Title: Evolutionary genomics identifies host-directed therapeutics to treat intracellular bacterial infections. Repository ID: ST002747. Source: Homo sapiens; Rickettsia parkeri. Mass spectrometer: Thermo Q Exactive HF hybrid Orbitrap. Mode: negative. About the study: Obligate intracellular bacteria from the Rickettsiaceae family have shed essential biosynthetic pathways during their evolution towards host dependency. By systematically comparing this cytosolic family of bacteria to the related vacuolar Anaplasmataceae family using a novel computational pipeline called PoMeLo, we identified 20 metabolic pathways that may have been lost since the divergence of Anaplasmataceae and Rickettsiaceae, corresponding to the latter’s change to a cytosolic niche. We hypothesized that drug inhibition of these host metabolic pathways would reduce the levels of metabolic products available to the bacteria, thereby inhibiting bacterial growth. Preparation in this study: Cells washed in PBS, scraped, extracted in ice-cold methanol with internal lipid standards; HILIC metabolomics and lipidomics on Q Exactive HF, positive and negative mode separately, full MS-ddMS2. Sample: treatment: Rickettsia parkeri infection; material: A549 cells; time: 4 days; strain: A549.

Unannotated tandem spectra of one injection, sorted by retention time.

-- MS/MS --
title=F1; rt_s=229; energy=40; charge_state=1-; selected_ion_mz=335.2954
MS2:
* 72.063 | 6
* 77.998 | 6
* 172.159 | 6
* 301.791 | 11
* 335.295 | 100

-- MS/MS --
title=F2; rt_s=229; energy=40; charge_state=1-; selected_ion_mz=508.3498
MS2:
* 59.013 | 19
* 61.987 | 100
* 188.139 | 11
* 218.150 | 13
* 301.794 | 40
* 439.104 | 13
* 474.988 | 12

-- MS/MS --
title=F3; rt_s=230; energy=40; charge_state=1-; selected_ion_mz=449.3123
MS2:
* 73.079 | 40
* 78.958 | 54
* 152.994 | 55
* 225.204 | 41
* 253.216 | 91
* 281.248 | 92
* 301.775 | 100
* 301.814 | 66

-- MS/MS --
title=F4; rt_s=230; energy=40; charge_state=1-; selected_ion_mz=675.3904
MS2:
* 61.987 | 100
* 118.924 | 4
* 184.842 | 5
* 301.800 | 16

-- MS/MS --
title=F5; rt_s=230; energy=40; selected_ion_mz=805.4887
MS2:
* 78.958 | 100
* 96.968 | 17
* 152.995 | 38
* 225.186 | 39
* 241.012 | 33
* 253.217 | 48
* 267.233 | 26
* 281.249 | 52
* 299.260 | 18
* 300.262 | 15
* 301.806 | 11
* 306.731 | 11
* 327.233 | 13
* 436.258 | 10
* 549.995 | 11
* 579.890 | 11
* 601.873 | 11
* 634.736 | 12
* 718.520 | 23
* 805.492 | 92

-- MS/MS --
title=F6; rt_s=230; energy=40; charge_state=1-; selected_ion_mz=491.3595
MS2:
* 86.053 | 23
* 89.950 | 22
* 98.924 | 33
* 301.793 | 100

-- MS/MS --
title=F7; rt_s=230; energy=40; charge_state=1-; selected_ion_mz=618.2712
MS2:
* 61.987 | 23
* 68.995 | 100
* 112.984 | 69
* 301.773 | 52
* 301.813 | 49
* 339.323 | 39
* 379.427 | 23
* 415.332 | 26

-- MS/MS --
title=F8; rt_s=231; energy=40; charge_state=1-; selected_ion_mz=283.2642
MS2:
* 70.814 | 1
* 283.264 | 100

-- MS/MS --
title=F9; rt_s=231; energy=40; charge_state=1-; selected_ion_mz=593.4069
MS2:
* 67.736 | 47
* 71.547 | 51
* 109.650 | 48
* 114.245 | 59
* 119.332 | 51
* 131.023 | 68
* 228.913 | 53
* 301.782 | 100

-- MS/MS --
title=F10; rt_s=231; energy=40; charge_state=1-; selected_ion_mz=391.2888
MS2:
* 59.013 | 100

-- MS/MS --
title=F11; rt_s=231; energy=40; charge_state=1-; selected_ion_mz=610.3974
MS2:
* 61.987 | 100
* 86.020 | 7
* 140.845 | 6
* 160.836 | 7
* 301.778 | 10
* 301.811 | 10
* 403.160 | 7
* 489.653 | 8

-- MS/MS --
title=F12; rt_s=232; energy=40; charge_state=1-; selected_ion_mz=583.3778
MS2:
* 56.889 | 70
* 75.028 | 62
* 123.083 | 88
* 131.046 | 64
* 196.836 | 67
* 298.145 | 71
* 301.793 | 100
* 457.486 | 68
* 518.950 | 80

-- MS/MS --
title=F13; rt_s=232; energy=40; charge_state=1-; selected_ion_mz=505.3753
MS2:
* 59.013 | 100
* 445.353 | 6

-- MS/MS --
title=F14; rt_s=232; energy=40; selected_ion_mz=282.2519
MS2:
* 155.203 | 3
* 162.822 | 3
* 268.190 | 3
* 282.252 | 100

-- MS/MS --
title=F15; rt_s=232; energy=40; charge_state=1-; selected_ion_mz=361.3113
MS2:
* 51.717 | 2
* 95.157 | 2
* 99.407 | 3
* 158.045 | 2
* 163.555 | 2
* 163.696 | 3
* 301.796 | 6
* 361.311 | 100

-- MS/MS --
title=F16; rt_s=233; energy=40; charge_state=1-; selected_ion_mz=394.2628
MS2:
* 53.556 | 13
* 61.987 | 100
* 64.440 | 17
* 95.494 | 15
* 215.055 | 14
* 250.370 | 17
* 313.769 | 17

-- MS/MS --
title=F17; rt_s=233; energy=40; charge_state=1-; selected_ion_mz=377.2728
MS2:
* 57.795 | 18
* 60.717 | 18
* 66.555 | 19
* 97.160 | 18
* 118.704 | 20
* 144.156 | 19
* 167.259 | 20
* 227.217 | 26
* 301.798 | 100

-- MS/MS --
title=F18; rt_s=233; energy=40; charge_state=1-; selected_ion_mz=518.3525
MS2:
* 54.041 | 15
* 65.056 | 14
* 121.954 | 63
* 150.991 | 14
* 301.802 | 16
* 367.358 | 47
* 386.329 | 13
* 518.352 | 100

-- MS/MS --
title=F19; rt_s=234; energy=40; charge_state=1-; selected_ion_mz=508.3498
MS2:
* 59.013 | 15
* 61.987 | 100
* 85.962 | 13
* 87.880 | 15
* 120.053 | 14
* 208.088 | 16
* 301.793 | 21
* 312.211 | 15
* 394.029 | 12

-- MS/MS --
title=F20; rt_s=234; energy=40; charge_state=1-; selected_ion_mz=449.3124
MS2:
* 59.665 | 33
* 121.117 | 29
* 193.301 | 37
* 201.580 | 31
* 213.506 | 33
* 215.413 | 42
* 245.408 | 33
* 278.347 | 35
* 301.790 | 100

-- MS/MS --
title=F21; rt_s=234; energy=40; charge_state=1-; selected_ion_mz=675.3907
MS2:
* 61.987 | 100
* 181.845 | 4
* 301.788 | 5

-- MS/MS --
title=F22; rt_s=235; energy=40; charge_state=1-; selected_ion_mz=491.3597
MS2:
* 91.954 | 61
* 91.962 | 56
* 124.148 | 52
* 154.179 | 54
* 301.789 | 100
* 445.903 | 54

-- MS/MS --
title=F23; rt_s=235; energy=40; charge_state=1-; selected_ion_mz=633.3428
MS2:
* 61.987 | 100
* 98.001 | 5
* 301.775 | 7
* 602.823 | 6

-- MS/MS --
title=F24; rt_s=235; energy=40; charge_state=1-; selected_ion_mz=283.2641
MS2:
* 70.009 | 1
* 283.264 | 100

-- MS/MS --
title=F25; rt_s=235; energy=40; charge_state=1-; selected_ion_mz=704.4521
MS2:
* 78.958 | 100
* 152.995 | 55
* 227.201 | 29
* 255.233 | 90
* 301.793 | 38
* 391.227 | 37
* 617.419 | 83

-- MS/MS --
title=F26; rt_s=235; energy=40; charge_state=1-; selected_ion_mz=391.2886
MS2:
* 59.013 | 100

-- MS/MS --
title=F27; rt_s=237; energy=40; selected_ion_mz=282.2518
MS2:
* 64.933 | 2
* 66.091 | 3
* 196.034 | 3
* 260.324 | 2
* 282.252 | 100

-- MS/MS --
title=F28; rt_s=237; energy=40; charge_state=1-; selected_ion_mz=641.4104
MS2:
* 79.956 | 21
* 96.959 | 73
* 247.171 | 13
* 301.804 | 17
* 460.799 | 11
* 641.411 | 100

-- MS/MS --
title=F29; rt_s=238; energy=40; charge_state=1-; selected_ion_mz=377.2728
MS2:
* 76.038 | 21
* 82.046 | 19
* 119.913 | 20
* 301.789 | 100
* 301.824 | 20

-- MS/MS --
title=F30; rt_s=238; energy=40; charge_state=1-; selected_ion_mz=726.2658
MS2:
* 56.983 | 14
* 59.013 | 16
* 61.987 | 19
* 68.995 | 24
* 79.881 | 14
* 82.928 | 17
* 112.984 | 32
* 128.957 | 14
* 168.988 | 100
* 212.979 | 18
* 247.253 | 18
* 247.283 | 15
* 269.210 | 21
* 284.260 | 53
* 301.794 | 61
* 490.743 | 17
* 585.588 | 17

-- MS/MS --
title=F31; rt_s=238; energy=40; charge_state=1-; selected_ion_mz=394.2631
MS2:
* 61.987 | 100
* 135.096 | 15
* 203.981 | 17
* 301.807 | 19

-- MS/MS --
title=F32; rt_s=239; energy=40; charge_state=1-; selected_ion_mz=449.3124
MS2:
* 60.782 | 27
* 65.654 | 27
* 86.019 | 32
* 89.365 | 26
* 95.852 | 25
* 124.423 | 24
* 301.780 | 100

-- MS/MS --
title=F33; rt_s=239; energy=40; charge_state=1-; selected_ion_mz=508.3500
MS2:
* 59.013 | 26
* 61.987 | 100
* 133.908 | 14
* 154.916 | 13
* 204.901 | 14
* 236.222 | 16
* 301.787 | 77
* 416.084 | 16
* 429.103 | 15

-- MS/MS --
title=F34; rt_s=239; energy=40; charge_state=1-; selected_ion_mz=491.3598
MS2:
* 67.183 | 73
* 67.510 | 81
* 78.055 | 87
* 422.972 | 100

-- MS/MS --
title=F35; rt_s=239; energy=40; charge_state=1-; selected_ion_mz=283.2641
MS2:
* 70.814 | 1
* 283.264 | 100

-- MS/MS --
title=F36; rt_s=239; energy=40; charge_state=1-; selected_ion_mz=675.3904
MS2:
* 61.987 | 100
* 94.120 | 5
* 252.042 | 6
* 301.776 | 20
* 301.818 | 9
* 314.688 | 5
* 381.836 | 7
* 465.196 | 5

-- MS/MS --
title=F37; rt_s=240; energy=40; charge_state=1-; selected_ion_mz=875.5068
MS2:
* 78.958 | 33
* 205.200 | 22
* 246.913 | 22
* 255.233 | 100
* 304.130 | 24
* 327.235 | 44
* 468.836 | 21
* 501.562 | 19
* 517.732 | 21
* 604.657 | 21
* 668.289 | 22
* 793.500 | 71

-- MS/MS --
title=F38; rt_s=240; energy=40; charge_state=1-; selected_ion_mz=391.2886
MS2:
* 59.013 | 100
* 301.808 | 5

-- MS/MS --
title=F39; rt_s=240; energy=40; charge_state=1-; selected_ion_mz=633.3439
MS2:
* 61.987 | 100
* 86.117 | 7
* 301.794 | 11
* 397.426 | 6
* 398.354 | 6

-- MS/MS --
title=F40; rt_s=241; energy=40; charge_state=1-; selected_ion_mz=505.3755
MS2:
* 59.013 | 100
* 301.784 | 14
* 445.355 | 9
